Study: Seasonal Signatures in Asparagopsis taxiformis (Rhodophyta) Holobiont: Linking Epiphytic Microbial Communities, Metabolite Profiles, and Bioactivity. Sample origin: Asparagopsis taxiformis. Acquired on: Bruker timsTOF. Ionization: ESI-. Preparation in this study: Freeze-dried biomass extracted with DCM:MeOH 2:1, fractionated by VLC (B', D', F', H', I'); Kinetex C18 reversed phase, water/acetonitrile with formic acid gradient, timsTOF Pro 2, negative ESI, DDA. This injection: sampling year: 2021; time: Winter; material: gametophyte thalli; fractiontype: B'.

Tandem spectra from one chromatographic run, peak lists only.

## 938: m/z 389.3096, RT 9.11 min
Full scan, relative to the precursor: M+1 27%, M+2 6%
329.286/999

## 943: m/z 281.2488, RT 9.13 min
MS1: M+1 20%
182.133/5
281.249/999

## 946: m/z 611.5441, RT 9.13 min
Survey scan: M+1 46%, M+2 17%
281.249/999
282.252/147

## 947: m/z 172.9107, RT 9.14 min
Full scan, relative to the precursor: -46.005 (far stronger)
136.935/999
154.945/477

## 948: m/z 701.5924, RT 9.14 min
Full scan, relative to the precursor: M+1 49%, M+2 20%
126.905/179
277.183/68
281.243/59
312.291/255
641.573/999
642.579/451
643.573/119
655.421/863
656.419/279
657.430/87

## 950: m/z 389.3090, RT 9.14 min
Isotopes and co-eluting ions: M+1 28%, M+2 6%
329.279/796
329.290/999

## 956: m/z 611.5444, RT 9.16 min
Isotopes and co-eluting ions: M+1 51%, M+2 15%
281.249/999
282.252/193

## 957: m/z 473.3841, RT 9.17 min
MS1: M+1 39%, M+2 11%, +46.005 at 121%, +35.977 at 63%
219.088/324
473.384/999

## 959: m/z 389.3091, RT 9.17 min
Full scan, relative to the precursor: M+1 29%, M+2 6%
329.288/999
330.286/716

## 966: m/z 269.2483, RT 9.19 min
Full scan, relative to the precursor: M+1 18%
269.249/999

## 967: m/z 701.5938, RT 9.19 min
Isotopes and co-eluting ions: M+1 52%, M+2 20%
126.905/173
312.289/136
641.571/999
642.578/455
643.568/98
643.582/89
655.417/151
656.423/97

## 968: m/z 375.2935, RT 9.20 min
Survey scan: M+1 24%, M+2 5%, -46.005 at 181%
281.249/999

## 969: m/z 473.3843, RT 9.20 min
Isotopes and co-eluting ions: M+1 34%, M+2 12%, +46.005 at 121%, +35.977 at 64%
473.386/999

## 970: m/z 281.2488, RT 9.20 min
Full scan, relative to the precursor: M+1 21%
158.189/5
281.249/999

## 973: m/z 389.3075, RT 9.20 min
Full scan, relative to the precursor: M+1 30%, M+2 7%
329.288/999

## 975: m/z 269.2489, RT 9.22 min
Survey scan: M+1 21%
141.094/35
269.249/999

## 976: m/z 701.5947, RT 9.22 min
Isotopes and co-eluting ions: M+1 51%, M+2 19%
126.905/126
312.293/71
314.299/55
497.290/52
517.289/45
641.573/999
642.577/479
643.576/112
655.415/182
656.412/52

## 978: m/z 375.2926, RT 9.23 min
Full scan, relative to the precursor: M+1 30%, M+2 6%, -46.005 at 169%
281.248/999

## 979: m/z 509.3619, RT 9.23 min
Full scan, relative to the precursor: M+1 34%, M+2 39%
255.235/905
363.183/999

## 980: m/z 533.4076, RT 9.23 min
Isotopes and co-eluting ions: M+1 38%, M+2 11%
126.905/668
473.386/999
474.388/607
475.392/88

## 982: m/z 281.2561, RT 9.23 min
137.121/902
167.023/999

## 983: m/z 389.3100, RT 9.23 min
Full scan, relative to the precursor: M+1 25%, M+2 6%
329.286/999

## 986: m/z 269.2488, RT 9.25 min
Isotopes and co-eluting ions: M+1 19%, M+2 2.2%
105.089/23
269.249/999

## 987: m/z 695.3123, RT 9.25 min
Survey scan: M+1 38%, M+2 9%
126.905/482
695.310/999

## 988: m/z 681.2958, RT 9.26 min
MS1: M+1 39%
126.905/999
681.297/169

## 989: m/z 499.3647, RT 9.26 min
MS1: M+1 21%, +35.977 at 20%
125.095/328
169.082/359
169.089/420
187.099/564
196.974/359
243.121/297
255.230/999
261.135/732
365.163/412

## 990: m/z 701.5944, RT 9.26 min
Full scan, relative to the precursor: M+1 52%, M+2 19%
126.905/41
312.291/48
641.573/999
642.577/445
643.577/69
655.416/42

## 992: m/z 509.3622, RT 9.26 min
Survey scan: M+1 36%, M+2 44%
126.906/999

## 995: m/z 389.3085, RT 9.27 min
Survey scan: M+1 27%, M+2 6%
329.287/999

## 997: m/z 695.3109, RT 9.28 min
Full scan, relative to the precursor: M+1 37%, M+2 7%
126.906/494
695.307/999

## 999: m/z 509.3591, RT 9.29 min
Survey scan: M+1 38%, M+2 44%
126.904/999
363.184/926

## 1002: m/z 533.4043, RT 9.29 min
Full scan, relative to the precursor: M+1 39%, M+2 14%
126.905/372
473.384/999
474.387/255
475.388/70

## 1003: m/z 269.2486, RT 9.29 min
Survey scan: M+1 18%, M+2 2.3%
268.236/22
269.249/999

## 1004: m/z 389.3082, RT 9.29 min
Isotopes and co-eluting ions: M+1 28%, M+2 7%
329.287/999

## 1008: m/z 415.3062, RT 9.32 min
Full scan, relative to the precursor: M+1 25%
255.231/999

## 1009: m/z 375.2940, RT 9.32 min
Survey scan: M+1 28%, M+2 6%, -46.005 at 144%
281.250/999

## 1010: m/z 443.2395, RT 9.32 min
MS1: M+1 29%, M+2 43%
281.246/999

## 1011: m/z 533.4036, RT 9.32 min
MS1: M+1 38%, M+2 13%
126.905/380
457.353/45
473.384/999
474.386/282
475.386/112

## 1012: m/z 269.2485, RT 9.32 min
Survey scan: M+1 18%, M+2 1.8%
269.249/999

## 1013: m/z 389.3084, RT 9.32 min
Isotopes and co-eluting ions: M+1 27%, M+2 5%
329.288/999

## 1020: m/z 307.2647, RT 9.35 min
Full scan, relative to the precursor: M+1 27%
307.263/999

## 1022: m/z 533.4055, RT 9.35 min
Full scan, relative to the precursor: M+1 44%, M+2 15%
126.905/426
473.384/999
474.362/41
474.389/424
475.388/89

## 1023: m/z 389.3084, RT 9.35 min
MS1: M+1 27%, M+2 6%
329.287/999

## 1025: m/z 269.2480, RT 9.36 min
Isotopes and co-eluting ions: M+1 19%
269.250/999

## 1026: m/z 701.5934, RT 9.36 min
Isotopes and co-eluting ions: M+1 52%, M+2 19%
126.905/80
312.290/69
496.286/50
641.572/999
642.574/468
643.577/166

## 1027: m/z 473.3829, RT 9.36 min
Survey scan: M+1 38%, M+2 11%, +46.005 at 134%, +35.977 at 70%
387.273/287
454.169/128
457.356/147
473.385/999

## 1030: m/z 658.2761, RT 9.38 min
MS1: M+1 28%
126.905/999

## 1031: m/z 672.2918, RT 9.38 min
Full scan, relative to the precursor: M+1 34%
244.987/230
282.279/236
284.259/999
285.253/225
285.264/253
285.293/253
325.008/219
448.242/354
452.548/281
593.326/208

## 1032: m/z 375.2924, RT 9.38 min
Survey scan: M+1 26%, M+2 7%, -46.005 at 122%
281.243/999

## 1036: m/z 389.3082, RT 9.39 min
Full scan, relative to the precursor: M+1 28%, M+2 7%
329.290/999

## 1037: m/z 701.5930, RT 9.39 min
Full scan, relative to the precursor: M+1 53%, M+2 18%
476.280/48
641.574/999
642.576/568
643.575/153

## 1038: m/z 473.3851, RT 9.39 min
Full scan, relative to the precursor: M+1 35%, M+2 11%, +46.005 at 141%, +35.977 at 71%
219.087/269
473.385/999

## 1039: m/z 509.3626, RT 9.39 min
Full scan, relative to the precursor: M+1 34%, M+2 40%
363.180/999

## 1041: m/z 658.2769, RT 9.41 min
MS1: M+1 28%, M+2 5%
126.906/999
284.261/62
656.421/129

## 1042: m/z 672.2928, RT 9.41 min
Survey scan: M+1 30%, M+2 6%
227.203/157
284.261/999
285.259/173
305.003/148
428.242/151
448.244/443
468.256/228
488.254/122

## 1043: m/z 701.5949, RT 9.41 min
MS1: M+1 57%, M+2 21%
126.905/61
312.294/86
641.572/999
642.578/610
643.571/195

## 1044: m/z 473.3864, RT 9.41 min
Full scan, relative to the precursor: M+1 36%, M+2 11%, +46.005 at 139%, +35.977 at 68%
219.088/144
473.385/999

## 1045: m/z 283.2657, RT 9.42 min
282.252/970
283.264/999

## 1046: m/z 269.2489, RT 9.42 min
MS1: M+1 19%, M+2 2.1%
269.249/999

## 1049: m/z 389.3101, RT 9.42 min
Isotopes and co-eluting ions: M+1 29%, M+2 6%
116.922/422
329.285/999

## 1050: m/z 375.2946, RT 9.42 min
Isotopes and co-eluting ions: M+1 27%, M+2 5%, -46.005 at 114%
281.250/999

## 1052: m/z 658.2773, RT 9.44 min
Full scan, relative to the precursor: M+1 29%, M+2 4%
126.904/999
284.262/93
299.198/89
656.432/97

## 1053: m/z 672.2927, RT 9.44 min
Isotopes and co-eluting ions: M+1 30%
126.906/112
264.991/256
284.260/999
284.997/183
285.263/243
428.238/112
448.240/114
468.256/181
469.257/100

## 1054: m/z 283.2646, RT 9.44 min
265.246/90
283.264/999

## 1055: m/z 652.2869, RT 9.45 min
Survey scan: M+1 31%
126.905/999

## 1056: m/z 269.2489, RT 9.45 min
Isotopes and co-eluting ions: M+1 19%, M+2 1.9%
269.248/999

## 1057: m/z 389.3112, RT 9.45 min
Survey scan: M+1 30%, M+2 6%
329.285/910
330.289/999

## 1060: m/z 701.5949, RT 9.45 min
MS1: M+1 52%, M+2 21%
312.290/107
641.574/999
642.576/433
643.568/89

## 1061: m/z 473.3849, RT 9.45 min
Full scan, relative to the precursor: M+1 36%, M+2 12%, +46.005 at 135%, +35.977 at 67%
473.183/127
473.385/999

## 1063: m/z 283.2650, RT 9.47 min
239.102/154
283.264/999

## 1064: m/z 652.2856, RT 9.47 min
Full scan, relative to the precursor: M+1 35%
126.904/999
282.282/316

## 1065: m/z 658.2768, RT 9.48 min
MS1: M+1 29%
126.905/999
284.259/98

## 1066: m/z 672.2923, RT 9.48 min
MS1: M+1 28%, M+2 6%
126.906/351
264.994/229
284.260/999
284.995/81
285.261/478
287.359/89
408.222/118
428.241/159
448.242/129
468.244/284
487.890/83
488.249/177

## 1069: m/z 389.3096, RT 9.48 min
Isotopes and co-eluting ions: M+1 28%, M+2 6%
329.284/999
330.291/872

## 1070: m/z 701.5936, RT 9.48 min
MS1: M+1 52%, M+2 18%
312.291/45
641.575/999
642.575/437
643.572/127

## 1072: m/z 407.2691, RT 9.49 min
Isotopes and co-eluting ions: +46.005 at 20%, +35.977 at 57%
389.257/999
390.255/418
391.253/92
407.267/328

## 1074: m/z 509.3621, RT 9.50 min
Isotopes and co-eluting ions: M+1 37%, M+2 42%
126.905/999

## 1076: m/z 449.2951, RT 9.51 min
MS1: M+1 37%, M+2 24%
363.184/999
364.173/229
364.189/408
365.182/321
405.284/245
433.262/601
434.267/652

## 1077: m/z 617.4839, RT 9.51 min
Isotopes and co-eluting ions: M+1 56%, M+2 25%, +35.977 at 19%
126.904/423
363.185/989
365.181/221
531.355/187
531.375/999
532.376/375
601.449/677
602.453/370
617.488/293

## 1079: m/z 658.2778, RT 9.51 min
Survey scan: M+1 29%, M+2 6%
126.906/999
448.241/141

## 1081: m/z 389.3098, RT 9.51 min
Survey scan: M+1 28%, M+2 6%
101.058/611
329.286/999
330.294/731

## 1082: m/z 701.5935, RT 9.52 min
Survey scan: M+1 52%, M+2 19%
312.293/84
641.574/999
642.575/458
643.580/123

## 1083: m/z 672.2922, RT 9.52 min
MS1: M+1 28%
126.905/332
220.982/77
264.992/143
282.282/113
284.261/999
285.263/315
305.003/71
374.239/85
395.250/75
429.244/133
448.245/146
468.256/113
488.252/130

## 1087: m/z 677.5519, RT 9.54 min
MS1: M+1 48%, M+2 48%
126.905/999

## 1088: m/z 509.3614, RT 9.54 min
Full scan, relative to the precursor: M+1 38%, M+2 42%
126.906/476
363.183/999

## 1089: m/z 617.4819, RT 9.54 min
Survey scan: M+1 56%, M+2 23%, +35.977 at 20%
126.905/366
363.182/999
364.184/293
531.372/556
532.371/355
601.450/563
602.445/259
603.453/181
617.485/220

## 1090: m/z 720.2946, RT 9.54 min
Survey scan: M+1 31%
126.906/515
244.826/412
282.281/525
284.289/865
284.299/999
310.267/474
312.290/752
328.276/752
328.288/721
330.289/721

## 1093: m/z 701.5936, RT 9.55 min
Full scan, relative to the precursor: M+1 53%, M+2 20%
312.291/118
641.572/999
642.576/513
643.576/185

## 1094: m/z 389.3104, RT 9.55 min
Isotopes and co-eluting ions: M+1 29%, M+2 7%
329.288/999

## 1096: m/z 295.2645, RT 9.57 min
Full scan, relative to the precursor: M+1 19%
295.264/999

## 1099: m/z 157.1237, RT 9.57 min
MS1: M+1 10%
157.031/999
